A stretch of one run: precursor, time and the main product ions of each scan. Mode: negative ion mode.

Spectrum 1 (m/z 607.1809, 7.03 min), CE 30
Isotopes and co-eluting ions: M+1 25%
{61.9885, 100%}, {341.1133, 30%}

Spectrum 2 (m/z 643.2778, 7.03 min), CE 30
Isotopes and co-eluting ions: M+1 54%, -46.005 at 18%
{59.0129, 100%}

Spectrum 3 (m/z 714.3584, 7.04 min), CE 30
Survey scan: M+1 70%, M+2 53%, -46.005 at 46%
{255.0591, 14%}, {670.3450, 6%}, {705.3633, 23%}, {714.3622, 100%}

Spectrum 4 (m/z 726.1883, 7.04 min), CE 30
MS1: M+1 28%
{61.9883, 15%}, {708.3275, 38%}, {726.1973, 100%}

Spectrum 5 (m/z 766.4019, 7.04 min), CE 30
{766.3408, 20%}, {766.4081, 100%}

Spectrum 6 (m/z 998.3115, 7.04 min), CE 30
{998.2383, 4%}, {998.3087, 100%}, {998.3868, 3%}, {998.4388, 3%}, {998.5731, 3%}

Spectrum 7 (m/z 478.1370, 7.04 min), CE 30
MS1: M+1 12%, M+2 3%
{61.9887, 100%}, {265.1665, 7%}

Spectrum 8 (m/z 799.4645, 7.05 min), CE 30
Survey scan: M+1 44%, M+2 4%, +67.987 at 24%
{755.4061, 1%}, {755.4451, 5%}, {799.4680, 100%}

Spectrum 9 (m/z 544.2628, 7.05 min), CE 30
{179.0529, 36%}, {221.0669, 100%}

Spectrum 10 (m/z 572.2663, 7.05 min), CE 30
{370.1689, 36%}, {572.2612, 100%}

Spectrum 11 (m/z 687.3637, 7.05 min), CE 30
{687.2823, 13%}, {687.3099, 7%}, {687.3482, 100%}, {687.3945, 7%}

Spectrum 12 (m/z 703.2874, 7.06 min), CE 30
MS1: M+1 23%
{512.1680, 16%}, {659.3655, 9%}, {685.2866, 99%}, {685.3246, 14%}, {701.0935, 14%}, {703.2776, 100%}

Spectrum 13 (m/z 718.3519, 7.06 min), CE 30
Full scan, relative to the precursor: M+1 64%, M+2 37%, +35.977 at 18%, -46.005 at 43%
{141.0134, 20%}, {718.3439, 100%}

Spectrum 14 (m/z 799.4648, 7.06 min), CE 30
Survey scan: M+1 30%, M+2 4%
{755.4495, 8%}, {781.4234, 2%}, {799.4709, 100%}

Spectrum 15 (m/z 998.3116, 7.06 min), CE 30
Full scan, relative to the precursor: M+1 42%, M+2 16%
{995.1200, 1%}, {998.3142, 100%}

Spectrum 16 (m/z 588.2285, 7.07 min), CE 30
{59.0145, 11%}, {141.0193, 17%}, {570.2932, 100%}

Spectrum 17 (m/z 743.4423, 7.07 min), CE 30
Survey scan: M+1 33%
{699.3673, 2%}, {725.4268, 8%}, {743.4464, 100%}

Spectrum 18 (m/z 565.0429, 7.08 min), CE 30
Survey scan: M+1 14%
{241.0200, 4%}, {323.0289, 100%}, {384.9666, 3%}, {384.9872, 3%}, {402.9876, 4%}, {565.0479, 50%}

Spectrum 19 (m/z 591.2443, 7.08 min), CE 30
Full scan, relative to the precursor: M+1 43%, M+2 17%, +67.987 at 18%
{384.1920, 7%}, {500.2106, 7%}, {503.2580, 10%}, {509.2312, 13%}, {527.2466, 26%}, {536.9922, 10%}, {547.2911, 5%}, {573.2292, 8%}, {573.2662, 8%}, {591.2458, 100%}

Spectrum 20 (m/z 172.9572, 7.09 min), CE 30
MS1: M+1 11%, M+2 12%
{76.9696, 6%}, {136.9376, 100%}, {154.9487, 8%}

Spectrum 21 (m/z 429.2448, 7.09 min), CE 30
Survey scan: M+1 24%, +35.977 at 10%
{127.0533, 21%}, {141.0183, 5%}, {144.1107, 19%}, {144.1191, 10%}, {182.0888, 6%}, {184.0711, 27%}, {239.1868, 7%}, {283.1699, 12%}, {300.2080, 24%}, {429.2466, 100%}

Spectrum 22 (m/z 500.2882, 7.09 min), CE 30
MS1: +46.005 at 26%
{61.9859, 2%}, {229.1291, 9%}, {440.1207, 4%}, {448.1039, 5%}, {500.2849, 100%}

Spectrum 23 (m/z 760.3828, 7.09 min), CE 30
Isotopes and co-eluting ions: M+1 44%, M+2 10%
{141.0133, 2%}, {631.9232, 1%}, {690.5933, 4%}, {730.3390, 4%}, {742.3664, 9%}, {760.3850, 100%}

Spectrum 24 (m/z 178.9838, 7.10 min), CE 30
{59.0141, 51%}, {90.9710, 100%}

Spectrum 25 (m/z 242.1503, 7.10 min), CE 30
{61.9919, 100%}

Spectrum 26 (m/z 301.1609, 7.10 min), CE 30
{59.0129, 22%}, {78.9585, 39%}, {131.0860, 100%}, {159.0144, 73%}, {198.9013, 21%}

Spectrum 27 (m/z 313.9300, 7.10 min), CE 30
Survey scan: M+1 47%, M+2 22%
{61.9907, 100%}

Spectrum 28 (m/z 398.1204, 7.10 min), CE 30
{61.9902, 100%}, {171.0732, 87%}

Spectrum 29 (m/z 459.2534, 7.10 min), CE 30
{59.0172, 19%}, {385.2664, 48%}, {415.2251, 100%}, {429.2808, 76%}

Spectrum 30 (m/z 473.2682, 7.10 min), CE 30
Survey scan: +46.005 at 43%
{443.2557, 75%}, {443.2720, 100%}, {473.2743, 52%}

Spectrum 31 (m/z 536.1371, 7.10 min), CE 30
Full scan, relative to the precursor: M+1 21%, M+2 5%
{152.9977, 12%}, {444.0863, 13%}, {444.1049, 10%}, {536.1349, 100%}

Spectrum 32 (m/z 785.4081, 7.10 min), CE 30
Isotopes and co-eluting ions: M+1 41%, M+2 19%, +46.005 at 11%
{741.3688, 6%}, {741.3893, 20%}, {785.4094, 100%}

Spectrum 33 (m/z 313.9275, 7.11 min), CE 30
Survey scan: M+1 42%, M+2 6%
{61.9891, 100%}, {232.9226, 30%}

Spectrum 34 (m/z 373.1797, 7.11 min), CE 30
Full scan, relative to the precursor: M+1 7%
{59.0148, 100%}, {131.0885, 50%}, {173.1065, 95%}, {255.2397, 23%}, {288.8831, 25%}

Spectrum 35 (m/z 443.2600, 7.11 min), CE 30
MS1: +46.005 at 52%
{59.0166, 8%}, {145.0994, 38%}, {399.2752, 21%}, {443.2623, 100%}

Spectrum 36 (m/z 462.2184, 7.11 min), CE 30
{59.0145, 17%}, {358.1699, 71%}, {358.1913, 67%}, {370.1715, 34%}, {388.1788, 100%}, {400.1772, 44%}, {400.8301, 27%}, {418.1952, 18%}, {462.2227, 71%}

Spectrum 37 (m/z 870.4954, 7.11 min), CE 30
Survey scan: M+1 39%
{826.4902, 5%}, {852.4008, 4%}, {870.5016, 100%}

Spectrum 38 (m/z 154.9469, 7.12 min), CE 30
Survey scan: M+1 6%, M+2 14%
{59.0154, 100%}, {76.9691, 7%}, {136.9382, 8%}

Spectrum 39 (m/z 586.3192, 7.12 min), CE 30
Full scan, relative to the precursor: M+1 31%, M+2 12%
{128.0380, 100%}, {568.2268, 20%}, {568.3096, 100%}

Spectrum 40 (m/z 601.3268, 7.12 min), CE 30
{265.1516, 100%}, {557.3061, 97%}

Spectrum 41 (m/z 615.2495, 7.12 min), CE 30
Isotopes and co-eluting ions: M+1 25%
{141.0233, 3%}, {227.0850, 2%}, {353.1068, 2%}, {370.1364, 2%}, {467.1565, 2%}, {469.1802, 2%}, {571.3000, 5%}, {597.2423, 5%}, {598.2108, 4%}, {615.2508, 100%}

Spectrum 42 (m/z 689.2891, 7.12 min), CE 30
{615.2469, 30%}, {689.2787, 100%}

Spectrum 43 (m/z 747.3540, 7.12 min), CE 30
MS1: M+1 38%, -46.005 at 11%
{583.2456, 4%}, {600.3190, 1%}, {699.3416, 11%}, {729.3751, 2%}, {747.3596, 100%}

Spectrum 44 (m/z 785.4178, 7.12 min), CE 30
{741.3946, 3%}, {785.4194, 100%}

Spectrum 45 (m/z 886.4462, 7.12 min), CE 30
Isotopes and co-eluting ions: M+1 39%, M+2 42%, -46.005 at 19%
{886.4590, 100%}

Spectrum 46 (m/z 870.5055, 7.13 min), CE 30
{826.4632, 5%}, {870.5099, 100%}

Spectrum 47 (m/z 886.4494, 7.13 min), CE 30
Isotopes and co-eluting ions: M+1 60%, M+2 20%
{868.4130, 5%}, {868.4553, 10%}, {870.4584, 4%}, {886.4507, 100%}

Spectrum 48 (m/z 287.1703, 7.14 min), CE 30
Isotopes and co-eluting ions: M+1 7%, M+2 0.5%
{87.0591, 43%}, {115.0891, 26%}, {145.0949, 89%}, {172.1468, 100%}, {227.2027, 33%}

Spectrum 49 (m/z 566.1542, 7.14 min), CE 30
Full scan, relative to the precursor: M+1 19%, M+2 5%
{61.9890, 100%}, {506.1702, 7%}, {566.1603, 31%}

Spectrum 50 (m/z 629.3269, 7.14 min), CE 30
{497.2711, 11%}, {585.3246, 16%}, {594.2672, 24%}, {612.3053, 10%}, {629.3254, 100%}

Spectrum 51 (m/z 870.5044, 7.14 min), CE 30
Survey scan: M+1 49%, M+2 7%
{513.3019, 1%}, {826.4755, 3%}, {826.4990, 1%}, {870.5043, 100%}

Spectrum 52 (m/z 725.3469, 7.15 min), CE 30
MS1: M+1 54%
{265.1446, 1%}, {481.2818, 1%}, {561.2368, 1%}, {561.2826, 4%}, {677.3251, 1%}, {689.3454, 1%}, {695.3411, 4%}, {707.3386, 15%}, {723.0247, 2%}, {725.3519, 100%}

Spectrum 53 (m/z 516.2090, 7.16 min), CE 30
{127.0503, 25%}, {128.0303, 35%}, {146.0483, 37%}, {180.0654, 18%}, {241.1019, 31%}, {453.9136, 28%}, {486.0980, 19%}, {486.2805, 19%}, {498.1804, 29%}, {516.2146, 100%}

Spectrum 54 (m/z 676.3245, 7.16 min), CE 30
{59.0166, 1%}, {284.1407, 2%}, {588.2549, 4%}, {588.2821, 2%}, {632.2932, 7%}, {632.3127, 10%}, {646.2729, 1%}, {658.3043, 2%}, {658.3341, 2%}, {676.3249, 100%}

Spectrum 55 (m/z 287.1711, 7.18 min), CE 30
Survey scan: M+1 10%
{87.0603, 5%}, {172.1513, 100%}

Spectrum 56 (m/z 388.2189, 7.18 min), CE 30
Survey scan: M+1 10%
{87.0590, 23%}, {145.0961, 41%}, {145.1024, 12%}, {344.1999, 100%}

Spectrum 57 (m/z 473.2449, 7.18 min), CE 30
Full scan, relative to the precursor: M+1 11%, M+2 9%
{59.0147, 4%}, {61.9837, 10%}, {198.1311, 9%}, {387.2077, 26%}, {429.2205, 100%}, {429.2397, 21%}, {443.2688, 35%}

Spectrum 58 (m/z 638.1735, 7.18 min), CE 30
{61.9895, 83%}, {378.1052, 51%}, {638.1824, 100%}

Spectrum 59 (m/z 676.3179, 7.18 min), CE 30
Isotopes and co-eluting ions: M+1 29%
{59.0112, 8%}, {588.2786, 96%}, {632.3136, 75%}, {638.3968, 100%}

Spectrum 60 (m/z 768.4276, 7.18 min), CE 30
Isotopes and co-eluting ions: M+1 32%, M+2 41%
{768.3658, 13%}, {768.4295, 100%}, {768.4980, 27%}

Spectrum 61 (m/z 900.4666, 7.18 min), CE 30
{826.4331, 28%}, {856.4467, 7%}, {900.4628, 100%}

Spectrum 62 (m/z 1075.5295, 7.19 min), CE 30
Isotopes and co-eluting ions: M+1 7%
{1075.4296, 3%}, {1075.5283, 100%}

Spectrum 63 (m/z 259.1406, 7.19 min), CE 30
{131.0802, 46%}, {145.0959, 100%}, {156.1135, 59%}, {158.9859, 20%}, {174.9565, 21%}, {198.1210, 23%}, {198.9614, 23%}, {198.9921, 11%}, {240.9041, 25%}, {240.9106, 62%}

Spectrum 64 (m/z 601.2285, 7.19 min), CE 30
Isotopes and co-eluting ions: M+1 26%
{242.0753, 2%}, {244.0962, 2%}, {356.1252, 4%}, {357.1868, 3%}, {358.1507, 5%}, {470.1573, 2%}, {583.2549, 2%}, {584.2072, 9%}, {599.3643, 2%}, {601.2314, 100%}

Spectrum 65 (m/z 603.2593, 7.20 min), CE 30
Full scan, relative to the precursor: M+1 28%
{169.0736, 13%}, {315.1273, 26%}, {359.1667, 13%}, {457.1488, 22%}, {523.2368, 17%}, {541.2372, 20%}, {559.2405, 16%}, {585.2264, 11%}, {585.2568, 69%}, {603.2543, 100%}

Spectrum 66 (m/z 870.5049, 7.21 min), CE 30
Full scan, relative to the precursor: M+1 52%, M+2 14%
{826.4764, 4%}, {867.7327, 1%}, {870.5090, 100%}

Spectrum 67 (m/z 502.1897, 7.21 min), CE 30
{59.0154, 26%}, {128.0389, 19%}, {141.0197, 13%}, {224.0737, 17%}, {387.2278, 11%}, {502.1884, 100%}

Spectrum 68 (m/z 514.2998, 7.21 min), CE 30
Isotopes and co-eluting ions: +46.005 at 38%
{61.9863, 7%}, {470.2999, 25%}, {514.2974, 100%}

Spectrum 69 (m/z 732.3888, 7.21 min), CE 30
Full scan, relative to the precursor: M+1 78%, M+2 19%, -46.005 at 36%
{644.3317, 17%}, {688.3764, 56%}, {732.3942, 100%}

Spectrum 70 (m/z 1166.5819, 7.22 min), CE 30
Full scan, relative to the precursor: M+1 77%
{1166.4966, 23%}, {1166.5615, 100%}, {1166.6199, 49%}, {1166.6852, 5%}

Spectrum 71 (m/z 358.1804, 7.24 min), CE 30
{59.0143, 49%}, {61.9890, 100%}, {131.0831, 64%}, {145.0992, 70%}, {173.1061, 42%}, {186.1299, 56%}, {243.1828, 64%}, {258.9100, 38%}, {258.9269, 28%}, {298.1165, 30%}

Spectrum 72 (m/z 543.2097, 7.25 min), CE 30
{78.9592, 4%}, {115.0511, 5%}, {141.0148, 33%}, {283.0922, 40%}, {380.1226, 9%}, {525.1891, 100%}

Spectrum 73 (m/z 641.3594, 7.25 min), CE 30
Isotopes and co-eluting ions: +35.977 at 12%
{59.0133, 2%}, {522.2709, 38%}, {611.3625, 40%}, {623.3073, 24%}, {623.3511, 11%}, {641.3510, 100%}

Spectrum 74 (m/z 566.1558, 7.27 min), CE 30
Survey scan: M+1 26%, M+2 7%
{61.9890, 100%}, {481.8836, 5%}, {566.1565, 20%}

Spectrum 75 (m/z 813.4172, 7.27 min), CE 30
{739.8902, 1%}, {769.3928, 5%}, {813.4150, 100%}

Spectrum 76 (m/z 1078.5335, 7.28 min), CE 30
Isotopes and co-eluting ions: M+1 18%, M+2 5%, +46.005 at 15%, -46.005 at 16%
{1060.5647, 3%}, {1078.5294, 100%}

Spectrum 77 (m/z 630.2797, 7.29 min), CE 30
{612.2383, 28%}, {612.2887, 75%}, {630.2716, 100%}

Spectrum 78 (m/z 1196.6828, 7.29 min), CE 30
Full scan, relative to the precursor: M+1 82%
{659.2486, 1%}, {1135.1227, 4%}, {1196.6892, 100%}

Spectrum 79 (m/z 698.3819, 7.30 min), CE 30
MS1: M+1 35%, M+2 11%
{654.3536, 19%}, {654.3755, 12%}, {680.3643, 10%}, {698.3755, 100%}

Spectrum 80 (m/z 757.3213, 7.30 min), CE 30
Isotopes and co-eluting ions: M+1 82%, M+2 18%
{177.0650, 3%}, {642.3633, 5%}, {757.3304, 100%}

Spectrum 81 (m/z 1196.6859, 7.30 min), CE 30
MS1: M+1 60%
{1196.5529, 1%}, {1196.5906, 1%}, {1196.6949, 100%}, {1196.8275, 1%}, {1196.9025, 1%}

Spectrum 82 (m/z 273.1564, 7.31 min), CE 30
{99.9239, 33%}, {116.9269, 59%}, {116.9329, 100%}

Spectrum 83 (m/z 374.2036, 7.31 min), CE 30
{61.9894, 44%}, {84.0085, 25%}, {145.0949, 100%}

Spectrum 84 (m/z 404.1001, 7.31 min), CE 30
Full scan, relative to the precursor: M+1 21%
{61.9878, 100%}, {330.1892, 28%}

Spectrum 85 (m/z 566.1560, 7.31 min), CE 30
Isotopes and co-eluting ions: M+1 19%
{61.9886, 100%}

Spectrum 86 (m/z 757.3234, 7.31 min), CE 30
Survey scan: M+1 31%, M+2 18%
{59.0198, 2%}, {757.3245, 100%}

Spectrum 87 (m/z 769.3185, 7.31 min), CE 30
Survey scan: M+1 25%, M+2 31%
{265.1463, 100%}, {769.3158, 9%}

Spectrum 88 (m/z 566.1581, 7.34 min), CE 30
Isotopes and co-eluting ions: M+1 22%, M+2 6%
{61.9886, 100%}, {566.1556, 6%}

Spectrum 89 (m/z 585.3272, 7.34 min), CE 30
{80.9181, 23%}, {383.1079, 50%}, {405.1042, 68%}, {465.0981, 100%}, {465.1212, 55%}

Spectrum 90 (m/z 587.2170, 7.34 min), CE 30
{228.0647, 5%}, {330.1751, 4%}, {472.1889, 9%}, {499.1881, 5%}, {543.2802, 20%}, {543.3064, 7%}, {570.1737, 11%}, {587.2221, 100%}

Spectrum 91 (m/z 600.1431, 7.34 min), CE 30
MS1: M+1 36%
{95.9760, 100%}, {529.3356, 55%}

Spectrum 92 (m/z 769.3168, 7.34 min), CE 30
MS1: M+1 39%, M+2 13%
{265.1472, 100%}

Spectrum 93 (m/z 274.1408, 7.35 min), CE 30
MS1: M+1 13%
{61.9886, 6%}, {145.0994, 100%}, {186.1591, 39%}, {212.1336, 79%}, {239.9934, 34%}, {240.2816, 45%}, {240.9095, 11%}, {241.1132, 45%}, {242.8565, 67%}

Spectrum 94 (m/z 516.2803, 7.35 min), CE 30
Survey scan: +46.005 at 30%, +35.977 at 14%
{472.2363, 100%}, {472.2622, 25%}, {486.2816, 38%}

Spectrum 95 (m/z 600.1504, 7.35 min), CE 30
{95.9747, 100%}, {526.2859, 52%}, {556.2755, 71%}

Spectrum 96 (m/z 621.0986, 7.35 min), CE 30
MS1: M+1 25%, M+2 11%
{99.9221, 3%}, {116.9294, 100%}

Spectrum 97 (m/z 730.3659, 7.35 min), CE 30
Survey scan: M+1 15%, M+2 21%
{700.3661, 98%}, {730.3563, 100%}

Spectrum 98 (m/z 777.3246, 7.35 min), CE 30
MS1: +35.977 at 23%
{273.1562, 100%}, {777.3186, 53%}

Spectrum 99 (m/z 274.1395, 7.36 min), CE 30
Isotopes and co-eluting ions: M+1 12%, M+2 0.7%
{54.0332, 11%}, {101.0718, 4%}, {127.0477, 17%}, {128.0348, 27%}, {145.0669, 27%}, {145.0985, 100%}

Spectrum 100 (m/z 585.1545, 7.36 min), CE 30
{80.9163, 23%}, {383.1080, 68%}, {405.1100, 58%}, {465.1026, 100%}, {525.1163, 53%}, {540.8627, 13%}

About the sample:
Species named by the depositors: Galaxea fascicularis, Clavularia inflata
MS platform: ABI Sciex 6600 TripleTOF
Method: HILIC, negative mode
Time: 72 h
Material: whole coral holobiont
Treatment: control (27 °C)
This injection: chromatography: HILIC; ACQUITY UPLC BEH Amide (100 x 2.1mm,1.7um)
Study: Lineage-Specific Thermal Tolerance Mechanisms in Stony and Soft Corals: Insights from Photophysiology and Metabolomics
